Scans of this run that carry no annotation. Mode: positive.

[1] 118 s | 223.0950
    [102.0897 26]
    [112.9639 22]
    [126.9964 26]
    [129.1246 22]
    [146.9751 25]
    [152.9653 18]
    [175.9988 20]
    [184.0085 35]
    [193.0139 28]
    [207.9831 26]
    [223.0951 100]

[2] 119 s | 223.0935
    [100.9288 24]
    [100.9908 26]
    [131.0084 30]
    [134.0578 27]
    [135.0851 25]
    [136.9046 7]
    [141.9592 24]
    [143.0163 33]
    [164.9671 17]
    [174.9812 22]
    [182.9652 21]
    [186.8458 26]
    [188.9955 25]
    [189.1241 21]
    [192.9917 13]
    [203.1893 22]
    [207.1630 27]
    [221.0715 23]
    [223.0948 100]

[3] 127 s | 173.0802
    [130.0035 32]
    [132.0011 36]
    [132.9839 14]
    [134.9418 29]
    [138.9591 27]
    [147.9175 13]
    [171.0989 19]
    [173.0797 100]

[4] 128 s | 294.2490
    [98.0958 51]
    [103.0228 24]
    [107.9671 21]
    [126.8438 42]
    [136.0699 34]
    [137.0839 31]
    [142.1232 62]
    [143.1234 33]
    [160.1325 100]
    [161.0566 9]
    [177.0166 38]
    [185.0803 32]
    [195.2347 38]
    [201.9231 26]
    [234.8045 43]
    [235.0913 28]
    [251.0748 33]
    [252.9672 31]
    [252.9989 21]
    [272.1577 25]
    [274.2267 31]
    [291.9510 20]
    [292.0428 27]
    [292.1482 38]
    [292.2367 26]
    [292.6791 23]

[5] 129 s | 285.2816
    [93.0552 61]
    [133.0894 41]
    [155.1835 38]
    [157.1205 51]
    [167.0697 53]
    [169.0536 47]
    [171.0962 35]
    [177.1093 39]
    [181.2008 39]
    [191.0227 39]
    [193.9993 48]
    [197.1442 37]
    [203.0218 53]
    [207.0598 58]
    [215.2025 39]
    [223.0964 96]
    [224.0946 51]
    [230.9204 41]
    [241.2120 40]
    [242.0070 41]
    [247.2518 54]
    [252.0849 48]
    [254.7461 35]
    [265.2579 47]
    [271.1671 38]
    [280.9742 52]
    [283.1651 100]
    [283.2531 43]

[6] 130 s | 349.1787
    [77.1112 17]
    [123.0091 21]
    [128.8443 15]
    [133.0641 15]
    [154.0674 16]
    [177.9871 22]
    [181.1043 17]
    [185.0818 100]
    [186.0849 15]
    [191.0254 17]
    [209.8555 4]
    [227.0597 14]
    [259.0747 26]
    [262.9232 11]
    [263.0006 15]
    [288.1246 8]
    [292.9414 18]
    [300.3415 21]
    [307.2615 11]
    [312.0100 10]
    [312.9458 18]
    [315.0229 12]
    [331.1220 13]
    [331.2705 14]
    [347.1404 17]
    [349.1790 45]

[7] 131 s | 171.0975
    [101.0407 28]
    [115.0654 10]
    [123.0820 25]
    [137.9591 23]
    [140.9697 38]
    [143.1068 24]
    [150.0112 27]
    [151.9676 27]
    [152.0461 45]
    [152.9652 37]
    [169.0407 31]
    [169.1313 27]
    [171.0969 100]

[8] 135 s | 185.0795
    [86.0302 13]
    [97.9717 34]
    [100.9307 13]
    [105.9357 18]
    [110.0344 12]
    [113.9643 16]
    [116.1009 8]
    [123.0444 12]
    [123.0643 18]
    [125.0592 17]
    [127.9622 17]
    [130.9969 8]
    [132.9769 12]
    [139.0364 12]
    [141.9605 39]
    [142.1061 20]
    [142.9640 18]
    [144.0677 9]
    [145.9369 17]
    [151.9920 8]
    [153.0521 27]
    [154.0624 16]
    [155.9654 14]
    [156.0374 17]
    [167.9789 20]
    [183.0983 14]
    [183.1320 19]
    [185.0831 100]

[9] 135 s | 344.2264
    [100.0748 56]
    [110.0699 47]
    [111.0424 42]
    [121.1029 33]
    [125.0587 84]
    [139.0388 45]
    [142.1773 42]
    [152.9824 40]
    [153.0567 57]
    [154.0627 62]
    [173.1562 49]
    [177.1145 33]
    [185.0832 100]
    [218.1259 32]
    [218.9879 46]
    [221.1283 43]
    [229.1064 46]
    [231.0202 40]
    [240.8474 24]
    [256.0277 47]
    [256.0786 36]
    [273.1500 41]
    [275.9364 49]
    [276.8793 47]
    [323.2278 55]
    [326.0067 31]
    [327.1036 45]
    [327.2115 39]

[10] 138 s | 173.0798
    [102.0173 47]
    [109.0991 33]
    [110.9717 44]
    [115.0291 49]
    [130.9650 40]
    [151.0563 58]
    [152.9677 45]
    [173.0788 100]

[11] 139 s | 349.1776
    [132.0811 27]
    [153.0551 38]
    [154.0655 35]
    [179.0346 35]
    [183.0539 27]
    [185.0797 100]
    [185.9815 12]
    [186.0820 35]
    [186.1173 27]
    [192.9943 30]
    [202.0871 22]
    [211.0796 29]
    [224.9922 28]
    [239.0686 9]
    [254.0287 30]
    [265.8223 24]
    [268.0659 43]
    [268.0887 38]
    [304.0882 42]
    [306.7593 21]
    [307.1323 27]
    [311.1352 45]
    [347.1956 30]

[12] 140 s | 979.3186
    [187.0578 19]
    [283.1566 24]
    [320.9955 30]
    [366.1057 29]
    [369.1089 27]
    [443.1182 21]
    [467.9944 22]
    [497.2040 19]
    [501.1566 100]
    [502.1505 17]
    [502.1674 45]
    [503.1548 24]
    [504.1641 24]
    [521.0421 18]
    [537.1044 24]
    [538.8723 20]
    [549.2050 21]
    [629.0281 20]
    [666.9946 23]
    [677.9716 21]
    [686.9293 17]
    [773.5224 18]
    [777.1069 23]
    [799.5978 18]
    [823.8533 21]
    [844.1002 18]
    [857.5211 20]
    [918.2172 26]

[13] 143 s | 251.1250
    [109.0971 6]
    [117.0917 9]
    [129.1042 7]
    [158.9848 6]
    [159.0877 8]
    [161.0339 4]
    [204.9177 6]
    [205.2540 1]
    [209.0520 7]
    [211.0509 7]
    [217.0076 4]
    [219.1265 10]
    [219.9876 10]
    [225.9605 7]
    [249.1550 7]
    [251.1250 100]

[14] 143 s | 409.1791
    [105.0099 16]
    [105.0568 3]
    [131.9691 18]
    [182.9113 19]
    [203.1126 26]
    [208.0490 28]
    [213.1696 22]
    [230.1107 22]
    [231.7862 12]
    [233.0696 16]
    [270.8625 7]
    [315.2773 22]
    [316.9333 15]
    [335.0374 6]
    [347.0698 17]
    [352.0855 19]
    [364.1023 11]
    [368.9869 20]
    [380.4396 27]
    [380.9871 15]
    [409.1832 100]

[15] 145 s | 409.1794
    [135.0065 18]
    [147.9611 25]
    [188.8724 17]
    [190.0832 17]
    [209.8960 30]
    [224.9953 18]
    [228.1436 16]
    [233.1274 17]
    [235.0944 21]
    [285.0084 18]
    [287.7734 15]
    [297.1186 20]
    [323.2138 11]
    [335.0520 12]
    [337.1389 17]
    [339.0490 21]
    [349.1565 19]
    [351.1265 17]
    [353.6968 13]
    [361.0064 29]
    [361.3127 24]
    [369.0862 14]
    [381.0803 17]
    [389.1882 15]
    [393.2070 9]
    [397.4210 21]
    [407.1884 24]
    [409.1818 100]

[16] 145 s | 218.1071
    [121.0591 80]
    [123.1196 91]
    [124.0734 65]
    [137.0980 75]
    [141.0667 65]
    [154.9878 67]
    [156.9961 56]
    [181.0776 100]
    [193.0193 29]
    [216.1758 56]

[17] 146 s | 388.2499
    [87.9682 37]
    [133.0901 22]
    [166.0218 20]
    [167.0388 22]
    [177.1093 25]
    [189.1257 26]
    [197.0129 25]
    [207.1384 46]
    [210.0718 17]
    [221.1402 18]
    [223.7462 29]
    [225.1475 25]
    [227.0567 34]
    [232.8114 25]
    [239.1425 23]
    [257.0829 23]
    [260.1071 17]
    [281.1310 23]
    [298.1795 16]
    [301.1525 26]
    [329.0755 21]
    [335.0847 22]
    [342.0200 16]
    [369.1932 19]
    [371.2248 61]
    [371.2487 100]
    [372.2340 24]
    [385.0727 22]

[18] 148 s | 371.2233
    [120.0801 83]
    [177.1093 31]
    [203.0672 92]
    [208.8017 100]
    [215.0798 98]
    [243.9987 12]
    [250.1013 62]
    [258.0123 56]
    [260.1874 71]
    [268.9562 83]
    [278.9762 62]
    [283.1668 92]
    [295.1869 65]
    [312.2456 98]
    [314.0593 67]
    [326.9417 77]
    [339.0856 71]
    [350.8765 73]
    [351.1003 58]
    [358.1156 63]
    [369.1320 90]
    [369.1839 63]
    [369.2276 63]

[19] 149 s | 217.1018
    [95.0507 39]
    [120.0778 37]
    [132.9745 28]
    [145.0798 49]
    [155.0644 18]
    [158.9194 27]
    [176.9344 11]
    [189.1020 36]
    [193.0025 33]
    [197.1157 39]
    [198.9645 39]
    [215.0943 23]
    [217.1026 100]

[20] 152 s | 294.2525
    [142.1222 40]
    [155.1191 25]
    [160.1377 100]
    [160.1688 22]
    [171.9615 17]
    [172.8605 14]
    [188.8970 21]
    [207.9715 15]
    [220.9567 26]
    [232.9724 17]
    [233.2246 20]
    [237.1157 16]
    [253.1066 28]
    [255.0639 17]
    [262.0365 29]
    [272.1118 23]
    [272.8772 7]
    [274.2168 25]
    [277.1643 20]
    [285.1461 16]
    [292.1041 15]
    [294.2493 59]

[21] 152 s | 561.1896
    [110.0699 35]
    [126.0896 29]
    [186.0708 30]
    [201.8439 20]
    [228.8927 14]
    [233.9880 32]
    [265.1383 17]
    [313.9571 41]
    [348.8479 26]
    [366.1291 41]
    [373.9578 31]
    [377.1357 28]
    [444.0489 35]
    [453.0771 9]
    [518.9684 40]
    [527.5175 42]
    [533.1868 27]
    [539.0620 28]
    [552.4233 32]
    [561.1916 100]

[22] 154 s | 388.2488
    [114.0982 54]
    [126.0538 28]
    [147.1174 51]
    [151.0734 35]
    [152.9677 31]
    [176.0964 37]
    [176.8419 5]
    [239.0563 45]
    [246.8107 41]
    [253.0907 36]
    [269.1161 36]
    [272.1150 31]
    [283.1802 36]
    [297.0876 34]
    [327.0677 31]
    [334.0617 56]
    [337.1314 22]
    [344.9780 26]
    [348.3350 24]
    [348.9073 25]
    [350.0681 39]
    [350.9250 25]
    [359.1143 24]
    [364.1895 36]
    [369.3117 31]
    [371.2203 100]
    [386.1747 29]

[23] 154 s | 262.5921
    [86.0819 26]
    [98.9274 56]
    [109.0970 50]
    [111.0387 59]
    [114.9501 42]
    [142.9829 59]
    [145.0608 36]
    [145.1063 47]
    [147.1174 64]
    [157.0983 34]
    [176.0515 23]
    [199.1134 41]
    [209.0692 49]
    [227.1316 100]
    [232.0468 49]
    [236.0687 48]
    [242.0885 70]
    [243.0856 53]
    [244.1261 52]
    [247.1266 49]
    [250.9865 12]
    [251.0874 99]
    [251.1694 24]
    [251.8480 21]
    [260.9583 38]

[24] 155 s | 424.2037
    [124.0354 33]
    [201.1349 29]
    [214.1003 26]
    [235.1280 30]
    [242.1371 37]
    [247.1142 40]
    [252.0850 35]
    [257.9260 31]
    [259.9724 30]
    [261.1674 27]
    [265.1183 38]
    [265.1447 30]
    [266.1405 25]
    [269.0934 41]
    [293.1118 32]
    [309.2322 27]
    [315.1819 25]
    [317.1422 23]
    [328.0871 26]
    [335.1539 27]
    [377.1241 25]
    [403.1345 28]
    [409.2350 28]
    [413.4812 26]
    [421.1853 31]
    [422.0992 32]
    [422.1416 28]
    [424.2074 100]

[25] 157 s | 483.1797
    [109.8779 53]
    [137.0607 68]
    [152.0754 70]
    [153.0464 58]
    [188.8723 51]
    [210.0688 47]
    [237.0910 48]
    [246.9611 56]
    [253.0843 51]
    [258.0410 80]
    [315.1252 43]
    [316.1170 100]
    [329.1764 65]
    [339.1331 57]
    [351.1411 43]
    [359.0949 49]
    [361.0251 51]
    [366.0832 52]
    [366.1479 47]
    [414.6513 51]
    [420.1443 54]
    [434.7419 61]
    [448.1638 64]
    [461.8923 58]
    [463.1891 46]
    [477.7834 48]
    [480.6675 52]
    [481.2611 48]

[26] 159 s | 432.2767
    [155.0249 19]
    [163.9920 25]
    [172.1051 20]
    [177.1104 31]
    [178.9362 22]
    [221.1389 24]
    [230.0796 15]
    [277.0815 17]
    [282.7048 28]
    [283.1802 28]
    [285.1393 15]
    [291.1524 18]
    [297.1151 19]
    [307.1394 15]
    [309.1132 20]
    [312.2421 20]
    [319.3327 14]
    [328.2024 17]
    [330.0328 17]
    [373.0808 14]
    [375.9577 18]
    [414.4002 17]
    [415.2516 100]
    [415.3204 25]
    [416.2528 19]
    [417.2735 20]
    [430.2557 22]
    [432.2813 92]

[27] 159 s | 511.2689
    [128.1134 13]
    [152.0853 12]
    [163.0784 16]
    [167.0641 14]
    [181.0508 13]
    [182.0617 12]
    [189.0529 15]
    [194.9873 20]
    [203.0303 11]
    [209.1987 13]
    [264.9924 21]
    [315.1324 9]
    [318.1424 10]
    [330.3909 9]
    [335.2049 13]
    [360.9647 14]
    [375.0399 17]
    [383.1225 12]
    [410.6694 18]
    [416.2903 10]
    [418.0259 11]
    [418.9663 11]
    [420.2342 10]
    [472.0069 10]
    [492.2156 11]
    [494.2532 10]
    [507.5347 15]
    [511.2690 100]

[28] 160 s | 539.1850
    [146.9702 10]
    [193.8552 9]
    [207.0942 12]
    [219.1000 12]
    [229.9296 15]
    [248.9163 9]
    [279.0960 12]
    [281.1277 11]
    [295.1425 12]
    [306.8601 14]
    [336.3099 12]
    [360.1825 15]
    [387.2550 15]
    [407.1723 12]
    [447.8228 9]
    [452.1119 16]
    [453.9503 10]
    [454.0435 10]
    [471.0779 10]
    [481.0868 12]
    [482.2442 8]
    [482.9262 10]
    [498.4928 22]
    [499.0032 19]
    [509.5409 15]
    [514.8285 11]
    [530.5479 14]
    [539.1887 100]

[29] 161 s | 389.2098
    [82.8991 29]
    [133.0986 34]
    [158.1027 32]
    [161.0869 34]
    [166.9951 36]
    [167.0337 34]
    [220.0879 56]
    [221.0307 31]
    [227.1647 29]
    [258.1050 40]
    [269.1750 43]
    [270.1522 39]
    [295.0366 37]
    [298.9601 29]
    [303.0620 32]
    [328.2061 32]
    [331.1076 34]
    [339.9878 32]
    [343.1214 43]
    [351.1526 46]
    [355.1280 37]
    [369.2468 32]
    [371.1460 50]
    [382.0016 49]
    [384.4657 46]
    [384.7041 100]
    [384.9539 62]
    [389.2156 39]

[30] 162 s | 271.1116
    [93.0071 43]
    [127.0748 47]
    [127.1107 37]
    [130.0760 43]
    [137.1258 47]
    [140.1015 39]
    [140.9744 35]
    [151.0758 44]
    [161.9873 38]
    [165.1050 44]
    [167.0542 41]
    [171.0024 37]
    [183.0216 43]
    [186.9272 45]
    [203.0023 37]
    [211.0883 56]
    [211.9537 41]
    [215.1265 45]
    [216.1289 39]
    [221.0561 45]
    [225.1594 46]
    [229.0070 36]
    [230.9809 36]
    [233.1637 52]
    [254.2127 36]
    [269.1292 80]
    [269.1505 35]
    [271.1116 100]

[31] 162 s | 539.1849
    [136.0722 9]
    [175.0337 10]
    [194.9067 8]
    [195.9611 9]
    [205.7674 9]
    [247.1078 8]
    [307.1533 11]
    [311.0405 12]
    [339.9399 8]
    [376.1390 8]
    [400.1152 12]
    [406.0285 10]
    [416.2820 8]
    [417.6638 7]
    [443.0512 8]
    [451.4898 13]
    [453.2041 8]
    [455.2230 14]
    [464.1877 8]
    [480.4712 12]
    [485.0537 7]
    [490.0060 10]
    [498.4812 15]
    [498.5318 11]
    [499.3053 10]
    [507.0729 8]
    [531.2400 11]
    [539.1904 100]

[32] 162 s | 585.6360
    [107.0552 46]
    [122.0662 40]
    [140.1439 40]
    [147.1463 31]
    [185.1222 36]
    [188.0527 45]
    [200.0637 40]
    [216.9899 38]
    [221.0812 37]
    [223.0917 39]
    [228.1675 43]
    [229.1245 34]
    [269.0508 33]
    [309.2146 31]
    [334.1963 43]
    [338.0748 37]
    [339.2028 33]
    [343.9290 40]
    [363.1495 35]
    [378.0443 55]
    [407.1962 50]
    [441.2894 33]
    [451.0460 37]
    [455.1763 35]
    [477.0617 32]
    [504.7631 39]
    [583.0433 32]
    [585.6378 100]

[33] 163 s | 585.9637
    [115.0398 86]
    [126.0561 57]
    [181.0534 62]
    [184.2054 64]
    [197.0603 65]
    [203.0672 64]
    [222.0793 73]
    [244.1292 65]
    [269.1064 64]
    [281.0876 62]
    [290.1685 59]
    [297.1562 81]
    [320.0122 56]
    [343.1839 57]
    [353.2215 62]
    [378.2068 62]
    [385.0492 64]
    [390.2173 100]
    [500.1372 64]
    [523.2756 54]
    [540.2777 56]
    [565.5883 76]
    [578.7887 87]
    [579.3155 60]
    [583.1827 59]
    [583.2788 79]
    [584.1877 59]
    [584.2849 64]

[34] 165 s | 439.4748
    [169.0563 53]
    [172.0555 60]
    [215.9447 60]
    [229.0433 36]
    [239.0318 48]
    [277.1776 55]
    [277.8971 43]
    [335.1576 42]
    [349.1305 33]
    [350.1166 63]
    [351.1899 52]
    [372.2779 53]
    [381.3096 34]
    [390.6539 62]
    [391.1199 100]
    [394.0677 39]
    [394.8899 42]
    [398.8426 41]
    [401.1551 34]
    [402.0365 41]
    [416.9566 38]
    [425.2180 43]
    [425.5135 36]
    [430.7059 41]
    [430.9703 37]
    [435.9506 72]
    [436.1405 30]
    [437.2373 39]

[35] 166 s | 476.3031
    [76.9365 15]
    [96.9932 14]
    [107.0530 15]
    [133.0940 14]
    [163.9513 14]
    [230.0806 15]
    [232.0863 16]
    [239.1488 15]
    [249.1111 14]
    [258.9370 18]
    [279.1259 17]
    [297.1494 14]
    [311.0969 14]
    [313.2030 17]
    [348.1532 19]
    [356.2202 14]
    [363.2067 14]
    [373.0771 14]
    [384.1400 19]
    [385.1392 14]
    [389.1803 15]
    [390.2253 15]
    [415.2354 15]
    [459.2815 100]
    [460.2914 15]
    [467.2029 14]
    [474.2234 16]
    [476.3027 53]

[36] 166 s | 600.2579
    [102.9320 18]
    [158.9371 17]
    [159.0877 24]
    [167.0731 19]
    [187.0770 26]
    [205.0801 17]
    [217.0927 25]
    [229.9991 23]
    [235.0945 20]
    [249.1121 77]
    [250.1141 18]
    [251.1207 16]
    [252.1356 19]
    [267.1232 100]
    [296.1668 19]
    [328.1376 16]
    [339.0930 16]
    [352.1416 20]
    [367.2191 18]
    [368.1234 16]
    [463.3951 19]
    [475.1079 22]
    [486.1197 19]
    [494.0145 16]
    [504.0305 18]
    [516.7540 18]
    [544.5607 18]
    [555.1960 19]

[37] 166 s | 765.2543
    [149.8724 13]
    [164.9134 13]
    [216.9548 11]
    [269.0869 17]
    [271.0558 16]
    [287.0750 11]
    [296.1246 11]
    [305.2556 11]
    [369.0672 13]
    [371.0503 12]
    [386.2922 12]
    [429.1173 14]
    [517.1793 11]
    [528.1807 16]
    [556.0122 12]
    [561.0117 12]
    [584.2119 12]
    [625.6696 17]
    [637.1913 14]
    [682.7322 13]
    [706.2744 17]
    [723.6107 14]
    [735.3390 13]
    [739.1647 16]
    [748.3533 12]
    [756.4926 17]
    [763.7461 16]
    [765.2519 100]

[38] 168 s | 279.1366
    [113.0252 73]
    [136.9885 54]
    [141.9853 58]
    [143.0020 63]
    [160.9910 34]
    [176.0067 44]
    [176.0912 40]
    [186.0604 50]
    [211.0740 41]
    [213.0098 61]
    [213.9228 41]
    [220.0378 50]
    [221.0041 34]
    [221.0574 37]
    [222.1091 36]
    [225.0938 47]
    [226.0982 48]
    [233.0818 47]
    [237.0943 44]
    [238.0666 51]
    [238.0974 50]
    [243.1540 41]
    [250.1739 48]
    [251.0844 42]
    [252.1135 60]
    [267.0862 100]
    [277.1110 49]
    [277.1810 47]

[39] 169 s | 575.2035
    [110.0763 24]
    [155.0721 25]
    [164.9824 29]
    [173.0621 19]
    [193.0526 24]
    [214.9924 13]
    [268.9760 27]
    [304.1232 24]
    [315.2421 19]
    [340.8986 21]
    [343.1989 20]
    [356.0288 26]
    [411.0529 29]
    [419.1214 16]
    [427.2561 20]
    [455.1088 18]
    [455.1809 19]
    [469.0373 24]
    [478.0015 31]
    [484.7168 27]
    [498.9500 22]
    [517.1523 20]
    [532.1399 16]
    [534.4883 35]
    [539.2517 18]
    [572.4675 18]
    [572.8342 33]
    [575.2071 100]

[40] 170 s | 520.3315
    [133.0896 33]
    [175.0707 27]
    [177.1132 27]
    [201.0983 33]
    [207.1344 31]
    [219.0972 26]
    [221.1396 73]
    [222.1358 31]
    [237.0209 38]
    [266.1472 28]
    [277.0950 24]
    [278.9005 25]
    [309.1834 27]
    [317.0787 25]
    [367.1163 22]
    [378.0563 25]
    [390.8981 21]
    [415.2437 51]
    [417.8473 28]
    [459.2747 22]
    [500.3158 29]
    [502.5931 22]
    [503.3109 100]
    [503.3741 22]
    [504.3144 25]
    [505.3272 26]
    [506.3119 23]
    [520.3270 80]

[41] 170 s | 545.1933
    [113.0083 71]
    [127.0390 32]
    [141.0526 45]
    [165.0464 38]
    [181.0509 100]
    [181.0831 35]
    [205.9846 68]
    [237.1772 21]
    [249.1143 46]
    [255.1022 22]
    [315.0507 27]
    [340.7664 34]
    [344.0807 74]
    [356.1002 38]
    [356.2091 30]
    [382.6867 47]
    [389.1766 40]
    [413.2792 46]
    [450.0749 35]
    [455.0791 35]
    [464.0339 46]
    [465.1063 35]
    [481.0871 42]
    [505.1394 35]
    [507.9791 48]
    [526.4809 60]
    [543.2520 37]
    [545.1984 60]

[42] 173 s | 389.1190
    [132.9700 52]
    [167.0645 39]
    [170.9998 53]
    [177.0139 53]
    [199.0460 47]
    [210.0458 49]
    [211.0189 45]
    [212.1044 19]
    [249.1266 52]
    [266.0463 34]
    [272.0723 39]
    [276.8562 79]
    [279.0194 51]
    [281.2144 42]
    [284.1790 59]
    [295.0706 35]
    [297.1356 53]
    [299.2009 23]
    [301.1524 52]
    [338.1956 28]
    [341.2364 34]
    [359.1105 32]
    [359.1482 51]
    [363.8249 46]
    [387.1060 49]
    [387.2156 15]
    [389.1161 100]

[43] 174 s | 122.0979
    [75.1024 27]
    [80.0608 23]
    [91.0579 24]
    [107.0694 19]
    [112.9680 22]
    [122.0958 100]

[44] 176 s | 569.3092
    [132.1017 6]
    [133.0298 6]
    [161.0939 8]
    [181.0508 5]
    [251.0907 6]
    [263.9957 5]
    [265.7479 5]
    [267.1220 9]
    [270.1424 7]
    [293.1288 6]
    [319.1799 5]
    [329.1442 5]
    [401.0834 7]
    [417.4281 5]
    [420.0018 6]
    [438.1265 5]
    [447.6881 6]
    [467.0781 9]
    [493.2009 6]
    [494.6029 6]
    [494.6561 7]
    [505.1391 6]
    [506.1281 5]
    [507.1449 7]
    [518.2887 6]
    [527.2891 6]
    [528.1440 6]
    [569.3122 100]

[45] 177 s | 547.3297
    [133.0882 48]
    [163.9768 41]
    [173.0620 37]
    [177.1120 100]
    [207.1057 56]
    [221.0870 38]
    [221.1389 37]
    [266.1601 39]
    [279.1592 40]
    [289.1085 38]
    [303.1244 39]
    [305.0991 44]
    [305.1304 36]
    [309.1938 36]
    [335.9232 38]
    [339.1297 43]
    [368.9486 41]
    [423.7174 45]
    [441.2688 47]
    [471.4841 48]
    [491.1744 37]
    [499.1544 41]
    [501.2107 40]
    [504.3164 41]
    [526.5262 58]
    [526.9830 45]
    [544.7836 42]
    [547.3250 95]

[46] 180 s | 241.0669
    [86.1115 9]
    [105.9726 18]
    [131.0015 8]
    [133.0802 7]
    [136.9605 11]
    [137.0933 9]
    [153.0514 9]
    [156.0748 11]
    [159.0661 22]
    [160.0706 13]
    [163.9232 10]
    [171.1066 9]
    [178.9682 11]
    [181.0479 13]
    [182.0564 8]
    [195.1848 14]
    [199.0967 12]
    [201.0502 9]
    [203.0758 11]
    [205.1912 10]
    [221.0278 13]
    [221.1550 9]
    [223.1305 8]
    [230.0836 10]
    [235.2379 12]
    [239.0965 9]
    [239.1311 20]
    [241.0686 100]

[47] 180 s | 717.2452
    [181.1740 25]
    [191.0585 22]
    [278.8068 16]
    [291.0235 25]
    [310.0482 16]
    [339.2030 13]
    [375.0786 19]
    [402.1562 17]
    [405.1630 15]
    [408.0724 16]
    [409.8029 15]
    [419.1376 15]
    [446.7118 19]
    [475.1122 19]
    [475.1903 12]
    [494.1560 17]
    [499.0076 19]
    [501.5627 15]
    [510.9705 18]
    [550.5493 18]
    [566.2939 16]
    [575.0510 18]
    [586.1135 25]
    [605.8721 14]
    [624.9827 12]
    [627.1189 14]
    [715.2370 14]
    [717.2541 100]

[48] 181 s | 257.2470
    [141.1376 29]
    [155.9754 41]
    [160.0631 40]
    [166.9925 32]
    [168.0512 43]
    [181.1580 36]
    [192.1109 77]
    [197.1247 38]
    [198.9563 32]
    [214.0858 55]
    [215.1938 43]
    [216.9372 70]
    [221.0396 60]
    [225.1505 49]
    [227.8371 20]
    [241.0483 38]
    [255.2229 32]
    [257.2452 100]

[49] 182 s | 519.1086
    [132.1040 29]
    [157.0684 26]
    [161.0919 26]
    [188.1264 15]
    [195.9500 20]
    [229.2510 14]
    [232.9298 23]
    [236.1085 23]
    [241.0633 22]
    [241.1193 17]
    [268.1697 14]
    [300.7658 19]
    [301.1006 15]
    [302.8783 15]
    [308.0818 19]
    [355.2891 17]
    [382.1492 20]
    [396.1443 24]
    [409.2228 17]
    [432.0077 25]
    [456.6933 12]
    [480.7592 15]
    [499.1230 10]
    [502.9673 10]
    [516.1783 19]
    [516.3737 17]
    [517.2017 19]
    [519.1128 100]

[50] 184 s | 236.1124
    [119.9275 37]
    [130.9969 20]
    [134.1130 24]
    [135.9353 16]
    [144.9937 24]
    [159.0620 100]
    [159.9674 18]
    [160.0731 36]
    [190.9924 28]
    [196.0141 14]
    [205.1057 49]
    [219.1029 52]
    [221.0840 21]
    [234.1129 32]
    [236.1139 25]

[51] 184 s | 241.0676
    [127.0748 10]
    [131.9600 4]
    [160.0555 13]
    [160.9632 11]
    [168.9812 11]
    [175.1180 4]
    [179.8318 15]
    [181.0467 11]
    [189.9845 10]
    [197.0772 17]
    [198.0674 15]
    [199.0658 19]
    [202.0844 11]
    [203.1240 18]
    [207.1429 12]
    [211.9394 5]
    [239.1303 14]
    [241.0687 100]

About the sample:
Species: Homo sapiens
Instrument: maXis
Material: skin swab
Study: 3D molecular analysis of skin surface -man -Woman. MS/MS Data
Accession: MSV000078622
